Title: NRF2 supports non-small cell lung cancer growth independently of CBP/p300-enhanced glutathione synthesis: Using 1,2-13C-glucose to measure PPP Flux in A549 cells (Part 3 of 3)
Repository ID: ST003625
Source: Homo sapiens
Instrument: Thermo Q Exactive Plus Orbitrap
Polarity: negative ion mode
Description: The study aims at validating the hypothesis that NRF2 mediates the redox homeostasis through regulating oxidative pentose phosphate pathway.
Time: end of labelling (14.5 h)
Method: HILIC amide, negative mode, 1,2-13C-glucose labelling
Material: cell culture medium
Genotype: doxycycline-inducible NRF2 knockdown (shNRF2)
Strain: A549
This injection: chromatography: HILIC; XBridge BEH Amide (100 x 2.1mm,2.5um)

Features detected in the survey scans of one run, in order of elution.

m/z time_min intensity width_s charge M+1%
116.923 7.67 7.8e4 5 - -
125.899 7.68 2.0e5 3 - -
94.979 7.70 1.3e6 1 - -
116.933 7.70 4.7e5 2 - -
142.019 7.70 2.7e5 5 - -
137.026 7.71 9.9e4 6 - -
116.923 7.72 8.5e4 7 - -
172.950 7.74 7.2e4 2 - -
60.031 7.77 1.3e5 3 - -
155.064 7.77 9.7e4 3 - -
116.969 7.77 8.3e4 3 - -
125.899 7.78 2.4e5 5 - -
116.923 7.78 8.2e4 4 - -
172.884 7.78 7.6e4 9 - -
142.019 7.78 2.1e5 2 - -
169.876 7.78 1.1e5 17 - -
116.887 7.78 1.0e5 9 - -
168.066 7.80 7.0e4 2 - -
76.969 7.81 1.3e5 14 - -
125.899 7.82 2.2e5 2 - -
136.990 7.82 5.1e5 41 - -
137.026 7.82 9.1e4 5 - -
154.941 7.82 8.0e4 2 - -
155.063 7.83 1.2e5 6 - -
96.968 7.84 7.6e5 10 - -
116.933 7.84 5.4e5 15 - -
62.003 7.84 2.6e5 6 - -
99.924 7.84 1.2e5 17 - -
116.968 7.84 9.5e4 6 - -
158.911 7.84 3.6e5 35 - -
125.899 7.84 1.7e5 1 - -
116.923 7.84 8.8e4 4 - -
172.949 7.84 7.9e4 10 - -
173.031 7.84 7.3e4 6 - -
142.019 7.86 2.8e5 4 - -
125.899 7.87 2.3e5 2 - -
142.019 7.88 2.4e5 1 - -
172.950 7.88 7.8e4 4 - -
172.884 7.88 7.7e4 7 - -
137.026 7.89 8.4e4 3 - -
125.899 7.89 2.5e5 5 - -
76.969 7.89 1.3e5 1 - -
155.063 7.90 9.4e4 3 - -
142.019 7.91 2.7e5 1 - -
172.949 7.91 8.6e4 7 - -
116.923 7.91 8.4e4 7 - -
154.938 7.91 1.2e5 7 - -
117.928 7.93 1.2e6 2 - -
61.019 7.93 1.6e5 4 - -
165.021 7.93 7.7e4 12 - -
76.969 7.94 1.0e5 3 - -
137.026 7.97 8.8e4 4 - -
